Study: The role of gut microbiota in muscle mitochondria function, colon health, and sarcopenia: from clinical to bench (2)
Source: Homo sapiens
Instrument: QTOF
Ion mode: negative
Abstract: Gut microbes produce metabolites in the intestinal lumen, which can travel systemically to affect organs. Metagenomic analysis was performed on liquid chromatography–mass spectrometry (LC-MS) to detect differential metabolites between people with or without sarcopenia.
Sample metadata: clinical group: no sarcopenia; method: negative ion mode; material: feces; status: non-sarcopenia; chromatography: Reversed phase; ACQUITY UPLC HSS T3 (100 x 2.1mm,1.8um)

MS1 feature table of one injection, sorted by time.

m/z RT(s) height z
398.022 237 8.7e2 -
327.894 237 8.2e2 -
572.171 237 5.2e2 -
372.129 237 5.2e2 -
268.953 237 2.7e2 -
229.996 237 1.2e3 1
225.928 237 9.0e2 -
520.102 237 8.1e2 -
307.119 237 7.8e2 -
370.114 237 6.0e2 -
528.892 237 5.1e2 -
283.155 237 5.0e2 -
530.889 237 4.4e2 -
431.046 238 1.5e3 1
415.200 238 9.4e2 -
241.117 238 7.0e2 -
413.036 238 6.4e2 -
187.007 238 5.6e2 -
478.196 238 4.1e2 -
367.043 238 4.0e2 -
260.076 238 3.9e2 -
209.082 238 8.2e2 -
366.035 238 7.7e2 -
259.118 239 5.8e2 -
243.123 239 4.1e2 -
486.103 239 3.3e2 -
197.903 239 4.2e2 -
563.188 240 1.6e3 1
316.912 240 1.3e3 -
166.865 240 3.7e2 -
211.000 240 3.5e2 -
238.074 240 6.2e2 -
241.049 240 6.2e2 -
314.060 240 4.7e2 -
298.947 240 4.6e2 -
317.034 240 3.7e2 -
581.367 240 3.5e2 -
155.065 241 1.8e3 -
318.909 241 1.2e3 -
337.046 241 5.5e2 -
214.030 241 4.4e2 -
336.099 241 4.0e2 -
93.035 241 4.0e2 -
158.847 241 3.9e2 -
82.071 241 3.5e2 -
168.887 241 3.4e2 -
363.118 241 1.5e3 -
435.178 241 1.0e3 -
389.011 241 6.0e2 -
592.202 241 5.3e2 -
410.144 241 5.3e2 -
99.926 241 3.7e2 -
243.897 241 3.4e2 -
365.079 242 1.8e3 1
374.087 242 9.2e2 -
453.966 242 7.8e2 -
137.025 242 6.9e2 -
491.940 242 6.7e2 -
489.943 242 6.6e2 -
298.108 242 5.9e2 -
345.134 242 5.0e2 -
455.964 242 4.9e2 -
311.161 242 3.5e2 -
514.892 242 3.2e2 -
343.120 242 5.5e2 -
427.069 242 4.4e2 -
408.129 243 8.1e2 -
338.125 243 1.6e3 -
317.144 243 7.0e2 -
306.134 243 3.6e2 -
367.114 243 3.5e2 -
380.137 243 3.1e2 -
406.113 244 1.6e3 -
265.046 244 1.0e3 -
304.118 244 5.0e2 -
379.095 244 4.9e2 -
378.155 244 4.5e2 -
146.026 244 3.4e2 -
381.108 244 3.1e2 -
146.062 244 1.3e3 -
423.119 244 1.3e3 1
421.103 244 1.1e3 1
132.046 244 9.1e2 -
190.051 244 8.9e2 -
142.066 244 8.5e2 -
437.097 244 8.0e2 -
218.045 244 7.2e2 -
289.044 244 6.6e2 -
405.107 244 6.1e2 -
347.103 244 4.4e2 -
375.098 244 4.4e2 -
160.041 244 4.2e2 -
162.056 244 4.1e2 -
289.164 244 3.8e2 -
452.108 244 2.9e2 -
249.051 245 1.8e3 -
174.056 245 1.7e3 -
330.928 245 1.4e3 -
349.118 245 1.3e3 1
116.051 245 1.2e3 -
